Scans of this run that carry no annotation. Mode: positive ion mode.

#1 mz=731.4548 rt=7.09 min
89.0576 (64), 99.0428 (68), 109.1074 (76), 175.0968 (54), 221.1440 (50), 239.2345 (51), 255.2352 (70), 267.1233 (67), 283.2633 (99), 284.2692 (79), 287.1444 (68), 287.1667 (60), 296.9637 (54), 323.2309 (54), 350.1981 (70), 367.1962 (73), 369.1798 (50), 375.1935 (47), 399.2926 (48), 493.2902 (45), 502.2806 (52), 503.2320 (47), 642.4436 (62), 725.1284 (52), 727.8503 (55), 728.4467 (51), 729.9274 (104), 731.4541 (999)

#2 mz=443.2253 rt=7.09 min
89.0595 (256), 136.9243 (308), 142.1017 (372), 151.1445 (378), 154.9296 (773), 166.0927 (273), 177.1153 (308), 190.9612 (267), 192.8808 (244), 255.2303 (587), 255.2653 (372), 256.2325 (308), 263.2224 (331), 279.1873 (407), 281.2139 (203), 299.2256 (314), 361.1773 (505), 377.6890 (226), 379.1866 (354), 397.1892 (999), 398.1955 (552), 399.2291 (279), 400.1869 (221), 401.1738 (221), 415.2062 (395), 420.1950 (232), 434.7872 (256), 438.2304 (203)

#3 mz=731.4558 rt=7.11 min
89.0595 (330), 161.9683 (179), 177.1072 (127), 180.9775 (166), 221.1412 (112), 255.2317 (196), 283.2625 (360), 284.2741 (137), 309.2780 (114), 367.1827 (117), 397.1982 (124), 492.6902 (194), 503.2795 (124), 613.0294 (144), 622.8784 (144), 633.4662 (139), 642.3231 (104), 649.0518 (129), 655.3726 (129), 665.4112 (132), 677.6876 (119), 700.9233 (129), 719.4388 (157), 719.4921 (117), 720.4470 (229), 728.4624 (114), 728.9615 (117), 731.4527 (999)

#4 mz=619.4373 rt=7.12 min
133.0854 (344), 227.0574 (258), 227.9239 (488), 245.9349 (339), 246.9180 (212), 255.2327 (316), 256.2415 (195), 283.2663 (184), 284.2627 (241), 289.9453 (316), 291.2398 (190), 295.8892 (132), 337.1014 (333), 365.9519 (132), 367.1851 (321), 372.9521 (155), 415.9690 (287), 417.2553 (241), 422.8371 (258), 476.0084 (224), 507.2789 (310), 517.1320 (350), 523.4213 (166), 540.0060 (172), 578.2744 (138), 616.4797 (178), 617.8625 (281), 619.4370 (999)

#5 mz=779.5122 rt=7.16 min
183.2173 (97), 192.9304 (99), 233.0575 (56), 255.2303 (215), 257.2447 (73), 267.1817 (68), 297.1761 (65), 305.1626 (61), 367.1879 (152), 368.1911 (80), 431.1815 (92), 559.2955 (70), 611.3663 (128), 641.3253 (77), 650.0544 (84), 677.4075 (67), 693.9818 (84), 705.3560 (80), 744.4575 (73), 752.4305 (92), 753.4834 (99), 759.4048 (85), 771.4663 (60), 776.2499 (89), 776.5436 (63), 776.6432 (68), 777.5577 (65), 779.5100 (999)

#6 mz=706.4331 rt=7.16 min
127.1556 (119), 216.0007 (211), 274.9715 (153), 283.2611 (187), 284.2893 (122), 341.1391 (107), 346.2175 (112), 365.2977 (114), 366.0619 (105), 367.1882 (999), 368.1825 (185), 368.1974 (102), 368.2079 (175), 369.1881 (165), 385.1975 (107), 397.1978 (119), 438.4135 (102), 448.2415 (141), 468.8009 (148), 485.2869 (136), 543.3970 (105), 614.3437 (168), 697.4240 (248), 697.9477 (122), 702.5316 (163), 703.4566 (112), 703.5384 (173), 703.7888 (153)

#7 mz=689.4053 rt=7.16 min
122.9518 (122), 133.0854 (227), 142.9372 (127), 177.1096 (143), 188.9883 (110), 207.9747 (151), 210.1160 (120), 255.2298 (892), 256.2357 (103), 283.2643 (103), 303.9033 (122), 310.8845 (134), 337.1027 (124), 349.2834 (117), 366.2825 (151), 367.1881 (999), 368.1990 (282), 377.3181 (120), 397.1820 (124), 415.1581 (108), 578.3455 (129), 593.2466 (105), 602.3748 (158), 604.9929 (110), 686.4053 (201), 686.4943 (272), 687.5084 (205), 687.5813 (148)

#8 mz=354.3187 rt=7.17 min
85.1082 (335), 97.1016 (702), 99.0656 (258), 100.0683 (432), 109.0991 (297), 117.0721 (161), 123.1150 (303), 147.0804 (638), 165.0925 (322), 173.1555 (264), 189.1660 (309), 193.1569 (322), 244.9785 (348), 245.2282 (483), 246.2684 (490), 247.2396 (174), 253.2049 (251), 263.2403 (999), 263.2708 (251), 274.8891 (490), 304.8883 (116), 313.2902 (342), 325.2570 (226), 331.3081 (290), 332.3040 (226), 337.2763 (251), 354.3215 (774)

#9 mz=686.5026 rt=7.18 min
127.1466 (116), 133.0862 (214), 177.1101 (119), 193.2094 (104), 218.1094 (165), 219.1265 (121), 243.1120 (116), 255.0112 (157), 255.2318 (999), 256.2344 (262), 263.0740 (116), 263.1450 (146), 271.9831 (144), 283.2601 (201), 284.2691 (152), 285.2621 (106), 328.7656 (116), 345.2089 (214), 346.2056 (108), 367.1866 (474), 368.1915 (210), 413.2201 (119), 589.4278 (104), 669.4828 (250), 670.4882 (152), 684.4182 (150), 684.9307 (119), 686.5057 (563)

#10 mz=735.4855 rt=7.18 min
90.9777 (363), 243.1151 (221), 268.2519 (203), 283.2578 (306), 295.1951 (292), 303.9102 (288), 367.1809 (254), 368.1835 (273), 369.1874 (207), 396.8215 (179), 480.7212 (179), 507.2782 (207), 515.3474 (259), 521.2808 (269), 603.2972 (198), 605.0466 (193), 655.6722 (254), 691.9725 (245), 697.3588 (207), 708.9031 (283), 714.5249 (193), 731.5233 (221), 731.9158 (212), 731.9535 (198), 732.4914 (226), 732.8519 (259), 733.4440 (207), 735.4827 (999)

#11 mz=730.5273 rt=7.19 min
107.0530 (391), 111.0450 (271), 177.1176 (266), 197.9971 (186), 255.2296 (547), 261.1012 (251), 265.1676 (226), 266.0099 (231), 288.8594 (201), 293.1357 (191), 367.1820 (492), 369.2103 (326), 389.2466 (236), 399.1733 (196), 417.1452 (176), 421.1460 (186), 481.2662 (186), 504.2427 (271), 533.2955 (291), 560.8010 (236), 582.7762 (316), 633.4532 (999), 641.4965 (236), 669.3342 (201), 719.4434 (226), 720.8412 (241), 727.9789 (196), 728.4563 (301)

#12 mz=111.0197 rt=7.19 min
92.4187 (459), 96.0135 (451), 98.5107 (999), 99.0092 (459), 99.6233 (141), 108.5184 (392), 108.7215 (170)

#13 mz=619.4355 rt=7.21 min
126.0262 (90), 163.0910 (68), 177.1151 (70), 185.9589 (72), 192.0259 (70), 203.0786 (69), 283.2655 (196), 294.1272 (75), 324.3221 (56), 349.9528 (70), 383.3626 (55), 411.9969 (62), 426.3353 (79), 479.3975 (104), 495.0935 (61), 523.4122 (59), 526.3818 (68), 528.8796 (63), 537.7538 (52), 539.9921 (65), 542.4571 (65), 555.2647 (59), 576.1059 (92), 577.3997 (75), 578.4990 (72), 612.1879 (82), 617.3757 (51), 619.4399 (999)

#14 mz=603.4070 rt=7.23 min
128.1509 (132), 177.1047 (115), 256.2450 (132), 257.2643 (90), 261.1306 (150), 283.2617 (117), 294.0900 (100), 319.1627 (97), 321.1226 (159), 327.1929 (110), 329.2999 (107), 349.2395 (169), 383.1840 (135), 391.1205 (90), 399.8933 (155), 400.0643 (92), 469.3313 (95), 486.3262 (117), 499.3674 (107), 523.3445 (112), 523.4182 (316), 524.4250 (152), 530.1931 (117), 545.3553 (147), 549.1968 (100), 558.4929 (122), 601.5467 (137), 603.4064 (999)

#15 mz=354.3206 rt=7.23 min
77.0047 (449), 95.0170 (449), 97.0450 (622), 100.0605 (449), 113.0844 (734), 113.9699 (347), 145.0987 (550), 213.1385 (459), 215.1371 (581), 218.9915 (479), 229.0299 (438), 238.9214 (438), 267.1595 (408), 271.1613 (500), 285.1720 (336), 285.1955 (703), 296.9436 (316), 300.2758 (377), 303.1918 (622), 313.2887 (652), 315.1832 (357), 331.3036 (846), 332.2140 (387), 332.2973 (377), 332.6634 (326), 336.2008 (449), 352.3149 (530), 354.3182 (999)

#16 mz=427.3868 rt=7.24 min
140.0688 (224), 211.2244 (156), 230.8900 (164), 236.9312 (300), 301.1859 (224), 321.7998 (180), 322.3112 (491), 323.3022 (136), 324.3244 (999), 324.3597 (232), 324.4012 (132), 325.3327 (140), 326.3304 (152), 342.1722 (192), 343.1732 (192), 344.8694 (128), 363.1775 (144), 367.1914 (567), 368.1877 (200), 369.1881 (144), 369.3371 (184), 382.2817 (256), 386.1316 (188), 399.2257 (208), 425.2897 (132), 425.3307 (220), 425.3758 (184), 427.3860 (276)

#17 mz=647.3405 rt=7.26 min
89.0577 (95), 99.1162 (145), 133.0823 (105), 141.1649 (181), 177.1179 (169), 239.0934 (91), 241.1203 (143), 260.0555 (102), 289.0356 (105), 326.2191 (134), 336.1825 (95), 339.1634 (162), 367.1282 (141), 371.2267 (93), 427.3049 (143), 477.4151 (93), 512.1805 (110), 525.2927 (138), 527.3840 (160), 528.4412 (141), 546.0472 (107), 546.3957 (93), 567.3790 (117), 567.4477 (145), 589.4575 (126), 608.5931 (114), 625.2974 (102), 647.3408 (999)

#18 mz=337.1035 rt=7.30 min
83.0212 (112), 130.0504 (192), 167.9453 (248), 278.9385 (273), 299.1742 (410), 310.9374 (211), 316.1825 (273), 320.2359 (354), 321.1900 (279), 331.2108 (298), 337.1048 (999)

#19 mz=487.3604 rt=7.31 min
155.1423 (320), 201.1004 (427), 207.0156 (191), 213.2022 (290), 258.9440 (359), 270.0459 (541), 294.8881 (145), 297.8141 (122), 299.1777 (359), 334.0497 (244), 352.3669 (221), 383.1720 (198), 388.1927 (46), 424.2978 (557), 438.2266 (359), 438.2849 (343), 468.7712 (511), 484.3025 (61), 484.4556 (236), 485.1102 (999), 485.1516 (320), 487.3675 (923)

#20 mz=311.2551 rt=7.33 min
107.0345 (217), 109.1074 (229), 189.2098 (25), 255.1383 (201), 260.0454 (201), 268.2596 (168), 277.0092 (86), 283.0338 (250), 288.8696 (147), 311.2558 (999)

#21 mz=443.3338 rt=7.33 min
137.0569 (370), 149.0572 (301), 166.9393 (123), 172.9647 (363), 175.0153 (253), 237.1145 (192), 268.0924 (308), 307.1001 (390), 342.3151 (376), 355.1072 (438), 364.0829 (294), 378.8296 (253), 381.1702 (185), 384.1997 (287), 388.1728 (116), 394.2556 (376), 394.8638 (287), 397.1917 (684), 415.2149 (246), 421.8971 (185), 423.1803 (342), 429.7859 (123), 441.2422 (363), 443.3386 (999)

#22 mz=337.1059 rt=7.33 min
82.9433 (230), 107.0304 (214), 128.1034 (87), 185.1329 (178), 195.1403 (44), 216.9689 (163), 249.1030 (218), 261.1559 (186), 269.1383 (182), 278.2458 (416), 302.1592 (194), 319.0947 (178), 337.1085 (999)

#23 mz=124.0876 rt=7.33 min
99.5281 (566), 124.0907 (999)

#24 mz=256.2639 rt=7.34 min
111.0806 (92), 172.1680 (95), 186.9930 (92), 194.9736 (90), 197.2201 (107), 212.2046 (133), 214.2133 (95), 225.0425 (120), 256.2653 (999)

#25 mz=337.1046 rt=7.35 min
125.0348 (305), 155.9752 (158), 162.2009 (85), 221.1114 (244), 226.2221 (487), 236.9215 (432), 248.8833 (189), 250.8253 (177), 252.9866 (213), 279.1905 (110), 295.0515 (238), 300.9197 (238), 308.8861 (231), 335.1583 (311), 337.1051 (999)

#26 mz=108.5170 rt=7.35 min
87.0041 (935), 89.9622 (999), 90.9454 (435)

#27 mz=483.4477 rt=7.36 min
77.9933 (669), 112.9912 (452), 117.0892 (495), 156.8006 (321), 184.1675 (660), 187.0365 (391), 206.9953 (504), 212.2042 (417), 212.2451 (382), 213.2035 (417), 223.8839 (434), 273.1186 (539), 295.1745 (530), 300.0616 (460), 302.2523 (443), 308.1249 (408), 335.7445 (591), 338.1018 (634), 397.1779 (391), 400.8988 (504), 401.1775 (408), 425.1534 (487), 431.9810 (304), 441.2240 (339), 446.8954 (408), 465.3739 (339), 481.2180 (426), 483.4500 (999)

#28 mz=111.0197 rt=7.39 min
76.9818 (86), 77.9986 (175), 79.0150 (183), 83.9202 (224), 87.0055 (231), 88.0231 (749), 89.0032 (242), 90.0094 (224), 96.0099 (235), 97.0115 (272), 97.0262 (227), 98.8944 (93), 99.0154 (999), 100.0166 (283), 100.0564 (82), 100.9572 (186), 105.0121 (194), 107.0242 (186)

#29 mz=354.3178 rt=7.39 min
80.9493 (300), 97.0957 (343), 101.0591 (190), 111.1183 (374), 131.0861 (337), 164.1156 (392), 177.1572 (392), 264.8957 (306), 294.9014 (313), 295.1336 (325), 295.1917 (282), 310.3029 (196), 313.2883 (325), 313.3183 (337), 314.8968 (251), 326.9550 (172), 328.9458 (251), 330.8451 (300), 331.2216 (380), 331.3082 (999), 332.3112 (184), 334.6564 (306), 338.3385 (637), 339.3422 (276), 350.3170 (202)

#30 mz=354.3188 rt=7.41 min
90.9738 (277), 95.0129 (423), 100.0663 (452), 103.0210 (467), 113.0771 (474), 135.0880 (314), 163.1162 (343), 167.0651 (277), 177.1281 (372), 198.1817 (379), 230.9892 (401), 239.1575 (576), 246.9020 (299), 248.8959 (335), 283.1808 (335), 295.2804 (328), 312.0036 (328), 313.2852 (284), 329.9633 (321), 330.9101 (467), 331.3017 (999), 331.3307 (365), 331.7424 (314), 338.3505 (430), 339.9687 (277), 343.9721 (314), 349.2982 (277), 354.3165 (839)

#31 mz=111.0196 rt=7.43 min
87.0030 (460), 88.0063 (412), 90.0056 (444), 98.0068 (516), 99.0104 (999), 100.9552 (444), 101.0112 (380), 106.8968 (127), 109.0181 (460)

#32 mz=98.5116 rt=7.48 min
88.0007 (520), 88.0250 (479), 96.0038 (999)

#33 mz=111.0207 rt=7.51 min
98.5113 (557), 99.0151 (543), 99.5123 (999), 99.5321 (398), 99.6948 (138), 99.7782 (145), 108.5205 (405)

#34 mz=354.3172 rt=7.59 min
99.0686 (115), 101.0632 (371), 103.0595 (423), 129.1045 (435), 131.0931 (320), 143.9849 (359), 149.1204 (288), 218.1155 (211), 223.8664 (218), 226.9526 (307), 230.1473 (365), 250.8004 (109), 267.1463 (237), 288.1168 (224), 296.0636 (295), 297.0598 (199), 303.8412 (205), 313.2941 (256), 315.2818 (295), 319.1482 (378), 331.3034 (999), 332.2934 (301), 332.7176 (147), 334.6968 (256), 339.3353 (282), 339.9508 (77), 349.3162 (320), 349.3469 (243)

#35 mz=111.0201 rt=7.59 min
91.0233 (649), 96.0059 (700), 99.0093 (337), 99.0389 (143), 99.9789 (389), 101.0113 (999)

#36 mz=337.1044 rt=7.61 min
90.9796 (208), 107.9677 (425), 113.1329 (549), 136.0348 (300), 140.0710 (433), 162.1428 (316), 167.1423 (391), 201.0242 (291), 205.0836 (458), 216.2112 (491), 239.0624 (516), 245.1093 (191), 247.1022 (475), 259.8276 (50), 280.8874 (433), 296.1079 (333), 301.1338 (400), 330.1911 (583), 337.1061 (999)

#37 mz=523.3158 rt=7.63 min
111.1163 (156), 169.0342 (125), 177.1204 (163), 226.9577 (172), 254.8147 (123), 268.2651 (120), 270.3040 (125), 282.1317 (142), 283.1711 (182), 283.2313 (146), 283.2629 (999), 284.2664 (130), 296.1559 (161), 328.2002 (149), 333.1782 (120), 345.9812 (125), 349.2317 (191), 371.8242 (137), 393.2973 (128), 393.7166 (137), 418.2182 (137), 422.3957 (130), 431.2216 (149), 437.2823 (125), 469.1672 (184), 512.3241 (217), 512.5176 (149), 523.3170 (841)

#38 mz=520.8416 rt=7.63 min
85.1009 (407), 89.0576 (377), 133.0900 (407), 155.1398 (333), 171.1324 (799), 177.1151 (392), 241.0553 (407), 266.7207 (481), 283.2640 (999), 284.2722 (363), 309.1836 (466), 316.9819 (311), 335.2206 (326), 375.2014 (363), 382.4601 (377), 391.1988 (281), 395.2197 (466), 407.2292 (296), 410.7107 (229), 435.2353 (385), 443.3268 (466), 445.0614 (311), 474.2578 (252), 494.7265 (348), 498.0706 (437), 498.4832 (466), 518.3533 (363), 520.8474 (303)

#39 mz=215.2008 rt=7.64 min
80.9458 (45), 83.0520 (40), 85.9890 (42), 93.0697 (68), 101.0572 (42), 103.0758 (65), 110.1044 (41), 111.0786 (41), 115.0781 (44), 117.0929 (146), 117.9881 (48), 118.0918 (39), 125.0928 (61), 131.0248 (32), 131.1126 (40), 133.9340 (46), 151.9767 (37), 163.1519 (52), 172.9830 (55), 174.9548 (18), 174.9785 (40), 183.1771 (37), 210.9238 (48), 212.1382 (44), 215.2001 (999)

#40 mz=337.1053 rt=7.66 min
82.0279 (155), 214.8687 (266), 234.9949 (233), 277.2179 (200), 291.0056 (33), 294.1374 (222), 296.2961 (305), 300.1308 (228), 301.3443 (272), 321.3146 (205), 337.1096 (999)

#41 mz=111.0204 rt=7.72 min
98.0068 (848), 98.9617 (430), 99.0111 (779), 99.9470 (476), 99.9848 (534), 109.0160 (999)

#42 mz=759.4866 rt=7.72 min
217.0802 (35), 224.1102 (30), 233.9871 (41), 283.2581 (37), 285.2689 (54), 356.7950 (39), 360.0279 (43), 365.2750 (42), 388.3334 (51), 400.1471 (31), 425.7523 (43), 476.0037 (31), 479.1534 (42), 500.3043 (68), 503.2689 (39), 506.2760 (46), 550.3519 (31), 559.0464 (37), 659.8787 (34), 663.7809 (42), 692.4485 (49), 695.2186 (33), 703.3934 (35), 713.9406 (45), 727.7108 (61), 743.7472 (42), 757.7896 (36), 759.4898 (999)

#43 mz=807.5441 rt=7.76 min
135.0489 (40), 218.8472 (45), 282.8668 (41), 283.2576 (119), 284.2670 (77), 285.2692 (35), 341.0733 (43), 343.9099 (34), 344.7067 (49), 359.1084 (38), 491.2175 (33), 551.3094 (35), 552.3082 (42), 584.4866 (42), 619.9496 (35), 636.1259 (33), 645.5013 (44), 650.1462 (32), 661.2792 (33), 727.2718 (38), 751.4882 (38), 769.1277 (33), 772.4447 (32), 779.1169 (32), 803.5875 (35), 804.4940 (43), 804.5947 (95), 807.5414 (999)

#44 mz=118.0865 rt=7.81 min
118.0863 (999)

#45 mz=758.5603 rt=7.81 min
133.0862 (265), 217.1212 (149), 218.9176 (58), 245.8973 (245), 283.2617 (999), 284.2483 (174), 284.2550 (133), 285.2689 (232), 295.0824 (149), 327.8075 (174), 328.8954 (220), 367.2914 (199), 389.2585 (54), 424.7807 (124), 435.2183 (153), 455.2597 (112), 476.7890 (120), 480.2985 (191), 504.3053 (228), 525.2781 (211), 529.6979 (100), 653.9172 (149), 655.9268 (174), 661.4933 (153), 713.9299 (137), 713.9671 (207), 758.5612 (365)

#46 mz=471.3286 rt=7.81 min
89.0576 (158), 125.8967 (24), 138.9485 (186), 168.0404 (134), 200.9565 (221), 217.9597 (138), 236.9400 (209), 241.8861 (194), 266.9803 (24), 272.0061 (296), 287.1388 (146), 309.2812 (142), 310.2679 (126), 326.0390 (67), 326.8975 (118), 343.0253 (178), 359.0667 (118), 359.1231 (126), 365.9554 (197), 368.1949 (118), 422.2605 (138), 425.1454 (221), 435.1893 (130), 452.2615 (130), 468.9558 (99), 469.3734 (245), 471.3291 (999)

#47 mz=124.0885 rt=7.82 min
99.5341 (384), 124.0865 (999)

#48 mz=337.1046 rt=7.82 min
111.0827 (179), 111.1141 (227), 184.8868 (113), 233.9689 (190), 252.9361 (220), 272.9709 (176), 282.2784 (146), 291.2667 (135), 300.9922 (172), 319.2676 (190), 333.1416 (121), 335.2515 (187), 337.1071 (999)

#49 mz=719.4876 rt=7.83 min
80.9512 (152), 133.0831 (162), 235.1198 (100), 243.1277 (176), 255.2305 (122), 263.1225 (140), 265.9517 (145), 267.0324 (105), 282.1115 (140), 282.9235 (108), 313.1989 (100), 324.8019 (115), 384.6870 (103), 396.2240 (105), 422.9023 (125), 451.4968 (142), 499.3622 (120), 659.3939 (142), 673.0685 (115), 689.2875 (176), 694.1761 (152), 697.7004 (103), 700.1127 (120), 703.4622 (145), 716.4601 (100), 716.5353 (110), 717.5042 (127), 719.4891 (999)

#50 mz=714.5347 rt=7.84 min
89.0614 (338), 133.0842 (481), 165.9109 (360), 177.1097 (466), 244.8355 (346), 258.9887 (458), 283.1844 (406), 283.2610 (999), 284.2662 (323), 315.9279 (376), 326.0750 (285), 330.8778 (270), 339.1557 (255), 343.3385 (466), 367.1811 (421), 369.9251 (300), 395.2116 (330), 453.8146 (278), 463.1623 (308), 465.0338 (330), 501.0203 (315), 503.3105 (270), 553.0510 (293), 653.2568 (285), 654.8380 (263), 672.9757 (330), 699.0138 (481), 711.2768 (338)

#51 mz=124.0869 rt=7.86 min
123.0932 (307), 123.9657 (183), 124.0432 (238), 124.0864 (999)

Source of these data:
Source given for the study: Homo sapiens
Instrument: maXis
Study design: Personal beauty products brought in by volunteers were analysed by LC-MS/MS to catalogue ingredients that later appear on skin. The products were sampled before the study (T0) and when volunteers returned to their normal routine (weeks 7-9). Each run is one product from one volunteer.
Run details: material: personal beauty product; method: UPLC-Q-TOF maXis positive mode
Title: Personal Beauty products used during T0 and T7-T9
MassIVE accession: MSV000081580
